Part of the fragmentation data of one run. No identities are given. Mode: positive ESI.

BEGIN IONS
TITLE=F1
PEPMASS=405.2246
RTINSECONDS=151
215.1389 100
229.1192 55
199.1064 24
181.0993 19
201.1249 18
171.1111 18
367.1988 16
130.0650 10
87.0116 10
200.1147 9
255.1336 8
368.2055 8
202.1265 7
357.2599 7
END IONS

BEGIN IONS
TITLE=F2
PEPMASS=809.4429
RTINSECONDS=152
809.4332 100
215.1383 57
229.1195 31
367.1937 20
383.2344 19
427.2287 17
189.0826 17
581.3406 16
383.1697 13
201.1271 12
595.3134 12
535.0940 12
199.1049 11
155.0851 10
END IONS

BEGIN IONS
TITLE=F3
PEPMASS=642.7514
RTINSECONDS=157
642.7468 100
569.7321 47
138.0562 20
439.1682 17
498.1978 16
570.2236 16
449.6692 14
204.0866 13
440.1270 12
75.0426 11
454.1475 11
486.2714 11
442.4463 11
158.1017 11
END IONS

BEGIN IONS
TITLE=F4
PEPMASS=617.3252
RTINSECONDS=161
540.0090 100
245.9367 97
617.3269 86
331.9571 78
455.9871 63
413.9812 63
475.9944 60
247.9332 47
393.9749 45
373.9633 44
289.9405 43
477.9887 42
287.9535 39
175.0850 39
END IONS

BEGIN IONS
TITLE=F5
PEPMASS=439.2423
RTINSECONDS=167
147.0440 100
292.2008 52
204.1038 49
439.2467 31
275.1758 26
293.2031 16
148.0467 16
221.1303 14
274.1902 10
203.1063 8
119.0414 7
359.2067 6
303.9038 6
437.2786 6
END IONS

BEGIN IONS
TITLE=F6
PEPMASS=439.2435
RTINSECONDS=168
147.0462 100
292.2020 51
439.2370 42
204.1037 41
275.1746 28
221.1321 16
119.0497 15
205.1031 14
437.2295 11
308.0485 11
367.1469 8
281.1309 8
275.2207 8
289.8922 8
END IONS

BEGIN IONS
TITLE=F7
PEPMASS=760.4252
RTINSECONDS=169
760.4244 100
544.3094 46
169.1346 37
197.1299 30
445.2461 28
217.1192 26
512.3131 23
296.2013 20
545.3114 18
249.1272 16
120.0831 14
198.1357 12
346.1750 12
446.2509 12
END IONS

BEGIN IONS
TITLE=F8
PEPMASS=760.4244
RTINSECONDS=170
760.4224 100
544.3121 61
217.1214 41
197.1288 27
446.2547 24
296.1942 24
140.0711 18
120.0791 15
298.1866 14
481.2989 13
274.0970 12
545.3167 12
536.7429 12
548.3971 12
END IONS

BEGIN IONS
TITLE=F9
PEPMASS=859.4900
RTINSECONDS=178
859.4915 100
643.3793 31
217.1221 16
544.3157 15
169.1352 15
219.1529 13
348.1929 11
247.1448 11
512.3090 11
199.1132 10
197.1304 9
296.1910 9
298.1801 8
545.3090 7
END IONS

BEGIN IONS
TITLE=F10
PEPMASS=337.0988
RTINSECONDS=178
237.0524 100
302.9969 84
210.9034 71
233.0370 71
151.0629 67
201.9868 65
303.1979 65
308.9066 63
159.0951 61
255.0700 61
181.0577 59
209.0838 55
275.9433 55
219.1024 53
END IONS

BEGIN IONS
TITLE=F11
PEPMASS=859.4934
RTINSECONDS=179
859.4899 100
296.1959 39
643.3782 31
197.1299 23
544.3157 19
169.1330 17
644.3813 12
247.1414 12
297.2012 11
219.1524 10
397.2444 10
512.3115 10
625.3677 8
199.1078 8
END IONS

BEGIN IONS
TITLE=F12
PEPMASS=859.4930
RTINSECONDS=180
859.4919 100
643.3796 41
197.1288 40
217.1207 29
169.1338 28
544.3121 26
296.2025 21
512.3101 20
247.1458 20
297.2025 17
219.1534 11
542.3353 11
298.1784 11
644.3776 11
END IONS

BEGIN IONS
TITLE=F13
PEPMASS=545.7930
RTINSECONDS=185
217.1204 100
307.1708 22
369.1482 21
231.1107 16
406.9488 14
397.2464 14
347.0258 13
542.5172 12
171.1155 11
505.1179 11
175.0351 11
301.1465 11
540.1007 11
424.0119 10
END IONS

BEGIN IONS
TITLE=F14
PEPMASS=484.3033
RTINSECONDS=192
484.3006 100
156.0720 16
438.2979 13
101.0858 12
129.0617 12
339.0445 12
136.0740 11
200.1247 11
288.9052 11
449.0073 11
453.9287 11
86.1028 11
471.2601 11
426.1465 10
END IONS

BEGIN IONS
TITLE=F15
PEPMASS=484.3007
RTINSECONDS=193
484.3068 100
438.2950 16
156.0790 13
157.0844 13
87.0414 12
332.1703 10
364.2594 10
354.9992 10
163.1347 9
447.0146 9
392.8300 8
137.0457 8
343.2130 8
403.0146 8
END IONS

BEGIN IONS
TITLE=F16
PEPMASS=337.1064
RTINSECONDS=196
337.1020 100
228.0775 8
331.2301 8
297.1554 7
110.0598 7
228.0260 7
298.9541 7
303.9603 7
310.3569 7
98.9759 6
222.0928 6
242.1030 6
188.0259 6
315.3788 6
END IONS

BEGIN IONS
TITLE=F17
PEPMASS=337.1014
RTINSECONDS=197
337.1064 100
253.8685 10
297.0035 9
206.0248 8
305.9273 7
304.2122 7
95.0598 6
121.0702 6
315.0423 6
187.0739 6
293.0685 6
295.0504 6
310.9232 6
331.2104 6
END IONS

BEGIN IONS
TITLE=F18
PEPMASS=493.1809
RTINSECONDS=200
475.1693 100
241.1347 28
476.1707 21
227.2092 13
280.1019 12
491.4814 12
357.7301 11
458.1558 11
375.0222 11
416.9849 11
271.1352 10
299.1335 10
295.1737 10
475.1184 10
END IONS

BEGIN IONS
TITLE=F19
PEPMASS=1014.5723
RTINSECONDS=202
1014.5660 100
243.1699 10
554.0684 8
485.3262 8
773.3608 8
956.9689 7
706.4617 7
562.4706 7
765.2496 7
789.1724 7
791.5239 7
624.7285 7
642.1111 7
803.5646 7
END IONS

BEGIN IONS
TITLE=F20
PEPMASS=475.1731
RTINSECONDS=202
299.1383 100
475.1726 31
300.1408 19
225.1035 7
197.1039 6
183.0922 6
271.1420 5
226.1132 4
411.5064 4
239.1151 4
231.1698 4
283.1343 4
420.8937 4
406.7720 4
END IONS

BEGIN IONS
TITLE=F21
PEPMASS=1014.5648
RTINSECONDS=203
1014.5691 100
380.3236 6
334.1030 5
935.8120 4
600.0566 4
898.6722 4
751.2725 4
120.0769 4
681.8452 4
704.0484 4
904.5400 4
942.3046 4
451.8904 4
485.9619 4
END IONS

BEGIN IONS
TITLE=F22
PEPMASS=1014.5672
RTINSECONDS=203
1014.5643 100
819.4699 3
501.8987 3
443.9629 2
852.5110 2
913.2461 2
209.0693 2
563.6052 2
716.8306 2
965.4622 2
642.5649 2
279.1361 2
417.9466 2
418.4369 2
END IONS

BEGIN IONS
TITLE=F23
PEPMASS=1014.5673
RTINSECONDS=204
1014.5679 100
1006.4606 3
341.1074 3
1012.5415 3
211.0719 3
905.2117 3
576.7014 2
804.5266 2
706.4487 2
204.0950 2
293.0440 2
448.4180 2
622.0078 2
888.3954 2
END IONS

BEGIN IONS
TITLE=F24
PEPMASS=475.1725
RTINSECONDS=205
299.1397 100
300.1430 28
475.1728 27
212.1352 10
239.1212 7
271.1411 7
212.1042 7
257.1445 5
211.1289 5
183.1067 4
211.0871 4
269.0143 4
185.0283 4
259.1306 4
END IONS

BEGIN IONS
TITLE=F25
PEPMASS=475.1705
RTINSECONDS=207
299.1399 100
300.1411 19
475.1711 11
454.2363 9
398.3336 9
194.9567 6
226.1055 6
392.1458 6
92.0319 6
240.1232 6
272.1438 6
198.1220 5
211.0858 5
362.1297 5
END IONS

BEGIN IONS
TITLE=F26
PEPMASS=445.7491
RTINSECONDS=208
445.7500 100
398.3444 12
299.1465 4
130.0888 3
129.0563 3
282.0550 2
321.2065 2
399.3535 2
381.2195 2
356.0773 2
142.1047 2
123.1161 2
275.1348 2
394.9265 2
END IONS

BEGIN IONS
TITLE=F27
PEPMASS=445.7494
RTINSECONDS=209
445.7484 100
398.3454 10
399.3433 3
233.1974 3
382.9384 3
323.1698 3
309.1255 3
407.9845 3
244.0574 3
443.3333 3
225.1011 3
380.3310 2
159.0878 2
322.8807 2
END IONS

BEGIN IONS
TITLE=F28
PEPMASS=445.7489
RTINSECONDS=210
445.7496 100
398.3422 15
399.3387 9
337.6809 5
371.8974 4
230.8950 4
305.1442 4
238.8823 4
403.0134 4
318.1895 4
443.2660 4
99.9923 3
120.0749 3
129.0525 3
END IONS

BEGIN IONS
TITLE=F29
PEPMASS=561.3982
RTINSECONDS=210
561.3993 100
190.0976 6
263.1365 5
398.3560 5
525.2491 5
350.9230 4
390.1054 4
468.6986 4
304.9083 4
109.1075 4
310.0602 4
499.1125 4
177.9842 4
208.0969 4
END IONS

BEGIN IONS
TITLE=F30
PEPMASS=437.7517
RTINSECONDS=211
437.7497 100
263.0426 10
398.3384 9
399.3495 9
354.7096 8
322.1487 6
414.0276 6
343.0378 6
342.3851 5
353.8346 5
214.9505 5
361.9880 5
393.8917 5
436.1801 5
END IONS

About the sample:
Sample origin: Homo sapiens
MS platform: impact
Preparation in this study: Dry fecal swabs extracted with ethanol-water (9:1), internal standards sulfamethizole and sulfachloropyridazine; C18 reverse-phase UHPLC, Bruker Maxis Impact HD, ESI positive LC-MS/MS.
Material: feces
Clinical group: healthy
Method: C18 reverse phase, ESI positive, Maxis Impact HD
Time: day 0
Extract: ethanol-water (9:1)
Data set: Malawi Legume Study
